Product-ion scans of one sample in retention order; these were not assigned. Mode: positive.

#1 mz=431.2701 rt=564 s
```
(83.9562,12)
(186.0776,10)
(216.8101,12)
(226.9502,100)
(227.9490,19)
(294.9315,23)
(341.1589,11)
(362.9241,16)
(363.9536,12)
(372.9043,10)
(429.2053,12)
(429.2753,11)
(429.3188,12)
(429.3556,16)
```

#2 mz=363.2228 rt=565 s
```
(123.9849,17)
(150.9244,12)
(158.9619,30)
(162.8786,9)
(184.8907,13)
(226.9505,100)
(292.9530,8)
(294.9381,10)
(305.1519,12)
(315.1792,11)
(361.1065,10)
(361.1182,9)
(361.1376,14)
(361.3581,8)
```

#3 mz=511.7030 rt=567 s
```
(112.0503,28)
(136.1194,25)
(142.9366,100)
(160.9499,22)
(173.0151,27)
(242.9296,26)
(248.8223,23)
(270.9696,27)
(307.9772,24)
(314.9995,24)
(441.3123,28)
(443.3123,30)
(475.3151,24)
(509.3252,23)
```

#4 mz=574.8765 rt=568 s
```
(106.9545,68)
(128.9560,65)
(132.9857,63)
(158.9647,98)
(164.9188,60)
(270.9697,100)
(362.9336,75)
(371.1663,68)
(430.9054,62)
(507.3176,66)
(542.3423,77)
(571.7189,74)
(572.3867,78)
(573.3334,69)
```

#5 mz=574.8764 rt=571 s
```
(158.9629,77)
(242.9297,70)
(261.9163,64)
(293.2225,80)
(347.8723,68)
(359.2062,58)
(371.2621,70)
(430.9095,99)
(460.8663,59)
(483.2551,65)
(505.3919,64)
(505.8527,68)
(571.3716,61)
(573.3403,100)
```

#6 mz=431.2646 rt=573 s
```
(146.9041,10)
(158.9631,18)
(200.1413,10)
(226.9503,100)
(227.9570,16)
(255.9869,10)
(293.1334,12)
(294.9340,9)
(296.2651,9)
(362.9307,20)
(365.1002,11)
(428.3355,13)
(428.7144,15)
(429.1676,15)
```

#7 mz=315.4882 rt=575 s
```
(145.1012,82)
(150.0165,100)
(213.0706,74)
(228.2794,38)
(236.0942,78)
(257.8012,32)
(268.7892,36)
(268.8740,36)
(268.9392,32)
(273.0592,100)
(281.9139,76)
(301.2614,12)
(313.0317,64)
(313.2168,88)
```

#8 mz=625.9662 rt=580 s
```
(134.9995,47)
(226.9520,100)
(242.9417,40)
(265.9638,43)
(336.0628,39)
(353.9052,40)
(420.8748,41)
(488.8686,61)
(491.9482,39)
(619.8356,70)
(622.6968,39)
(623.3726,48)
(623.4100,47)
(624.3710,54)
```

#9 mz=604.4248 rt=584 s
```
(129.9904,15)
(197.9803,14)
(226.9515,29)
(319.1867,19)
(347.2156,16)
(437.2343,15)
(469.9220,15)
(472.9005,16)
(473.9064,20)
(537.0039,18)
(553.3124,17)
(601.4404,15)
(601.7369,16)
(604.4301,100)
```

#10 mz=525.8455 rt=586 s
```
(166.9124,71)
(184.8935,78)
(270.3148,72)
(291.2293,69)
(296.9438,78)
(320.8593,83)
(348.1243,76)
(388.8492,71)
(401.9309,72)
(452.4059,79)
(456.9279,100)
(503.9166,78)
(507.1013,71)
(522.5823,72)
```

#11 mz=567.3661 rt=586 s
```
(158.9639,35)
(169.1741,16)
(226.9519,100)
(294.9195,18)
(362.9235,45)
(362.9939,19)
(429.9803,16)
(430.9143,99)
(498.8997,31)
(500.8932,16)
(513.2440,17)
(542.9627,17)
(564.3641,20)
(565.8491,16)
```

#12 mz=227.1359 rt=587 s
```
(90.9747,31)
(143.0409,29)
(158.9622,100)
(159.9723,35)
(181.1234,37)
(184.1858,42)
(185.0183,20)
(185.1059,32)
(186.1225,32)
(189.0504,39)
(198.2494,9)
(212.1343,26)
```

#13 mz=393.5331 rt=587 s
```
(134.9985,46)
(135.1118,61)
(158.9598,48)
(197.9722,82)
(226.9498,100)
(251.8317,81)
(251.9833,66)
(260.9869,36)
(271.1468,43)
(287.1464,57)
(329.3937,66)
(351.9588,51)
(391.1995,48)
(392.0105,25)
```

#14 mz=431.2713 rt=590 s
```
(90.9807,6)
(156.0185,5)
(158.9631,6)
(197.8570,6)
(215.0443,7)
(226.9497,100)
(227.9581,5)
(294.9348,5)
(305.2354,7)
(311.2921,4)
(362.9207,15)
(363.9382,5)
(428.7394,7)
(429.3151,11)
```

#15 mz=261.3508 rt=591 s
```
(81.0525,100)
(192.7997,32)
(197.2309,61)
(199.1044,10)
(224.9735,49)
(245.0770,78)
(249.1457,61)
(259.0751,75)
(259.1515,64)
```

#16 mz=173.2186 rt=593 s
```
(130.0630,46)
(145.0799,64)
(145.8525,100)
(146.0928,70)
(153.9777,78)
```

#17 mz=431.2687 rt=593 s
```
(123.9694,9)
(184.9882,9)
(226.9526,100)
(228.9595,9)
(233.0172,9)
(293.9892,7)
(294.9416,7)
(362.9224,51)
(363.9373,8)
(377.1847,9)
(416.3975,8)
(428.7300,10)
(429.2423,8)
(429.3183,7)
```

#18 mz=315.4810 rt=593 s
```
(122.0784,43)
(140.8436,63)
(163.0362,63)
(203.9108,88)
(246.1213,90)
(248.8064,43)
(257.1248,88)
(283.9388,88)
(296.2928,88)
(299.2693,100)
(313.1166,92)
(313.1990,67)
```

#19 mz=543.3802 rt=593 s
```
(134.9128,40)
(135.0021,62)
(270.9777,100)
(271.9873,39)
(388.8375,40)
(406.9523,89)
(439.1624,46)
(450.9177,50)
(474.9323,93)
(474.9679,51)
(477.1600,41)
(507.8095,50)
(508.3297,41)
(543.3851,73)
```

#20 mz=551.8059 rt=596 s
```
(226.2764,48)
(252.8806,48)
(295.3041,63)
(350.1840,47)
(364.9298,42)
(390.2552,46)
(481.2609,72)
(483.2680,48)
(484.1825,45)
(503.2428,47)
(505.2442,64)
(518.8348,48)
(549.0016,54)
(549.3046,100)
```

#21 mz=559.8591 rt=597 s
```
(158.9673,70)
(201.0604,65)
(217.1063,100)
(289.9106,87)
(290.1037,93)
(312.0478,83)
(340.7296,72)
(343.2240,75)
(380.9075,72)
(420.8773,68)
(422.9271,67)
(425.8862,68)
(482.0055,92)
(557.0397,73)
```

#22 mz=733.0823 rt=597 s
```
(226.9514,77)
(255.2687,21)
(352.9634,23)
(353.8984,21)
(362.9316,27)
(430.9017,21)
(499.9106,25)
(698.4912,100)
(698.9866,93)
(699.0314,42)
(699.5005,29)
(700.0154,25)
(720.8353,25)
(729.8636,24)
```

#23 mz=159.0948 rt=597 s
```
(94.0592,80)
(99.9702,62)
(120.0778,100)
(146.0402,31)
(146.0827,85)
```

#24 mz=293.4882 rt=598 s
```
(85.9160,20)
(90.9555,15)
(91.0795,21)
(102.0896,17)
(158.1153,24)
(158.9616,85)
(160.1317,100)
(161.1694,16)
(162.1457,20)
(226.9497,70)
(253.1684,22)
(270.7990,26)
(273.2165,45)
(278.0759,19)
```

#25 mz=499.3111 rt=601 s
```
(125.1308,25)
(145.9461,25)
(158.9636,31)
(226.9496,100)
(228.9503,19)
(252.8803,18)
(346.7928,25)
(362.7587,18)
(362.9286,37)
(374.9390,19)
(412.2141,32)
(429.1678,23)
(459.1928,27)
(496.2863,35)
```

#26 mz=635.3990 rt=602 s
```
(158.9669,28)
(226.9505,82)
(227.9515,31)
(233.9780,27)
(310.3139,31)
(362.9235,67)
(430.9138,100)
(498.8993,91)
(499.9279,29)
(570.3116,26)
(604.4841,41)
(632.4385,27)
(632.9410,31)
(633.4139,68)
```

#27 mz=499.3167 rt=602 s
```
(129.9701,27)
(158.9672,100)
(184.8937,29)
(226.9496,49)
(279.9005,29)
(294.9297,27)
(318.8683,48)
(320.8632,25)
(362.9237,82)
(363.9272,23)
(427.7271,26)
(430.9201,23)
(433.2086,25)
(456.8372,32)
```

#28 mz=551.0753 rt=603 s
```
(109.0986,80)
(216.8745,96)
(226.9591,88)
(233.2329,100)
(247.9067,82)
(294.2042,84)
(298.3436,76)
(365.1007,74)
(378.7357,80)
(397.2305,74)
(463.1237,92)
(481.1883,88)
(533.3082,86)
(548.8445,80)
```

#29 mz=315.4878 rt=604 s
```
(171.1097,63)
(292.8028,69)
(313.2160,100)
```

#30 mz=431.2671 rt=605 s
```
(76.9067,8)
(117.1502,8)
(215.0962,12)
(226.9499,100)
(227.9485,8)
(228.9502,8)
(265.9553,10)
(284.3169,9)
(294.9388,23)
(309.2762,8)
(320.9047,8)
(362.9205,42)
(397.7329,8)
(429.3151,8)
```

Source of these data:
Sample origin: Homo sapiens
MS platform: maXis
Preparation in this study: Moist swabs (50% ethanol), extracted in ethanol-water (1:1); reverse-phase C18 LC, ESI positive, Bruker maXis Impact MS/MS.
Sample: clinical group: healthy; extract: ethanol-water (1:1); material: skin swab; method: electrospray ionization (positive), C18 reverse phase, maXis Impact
Study: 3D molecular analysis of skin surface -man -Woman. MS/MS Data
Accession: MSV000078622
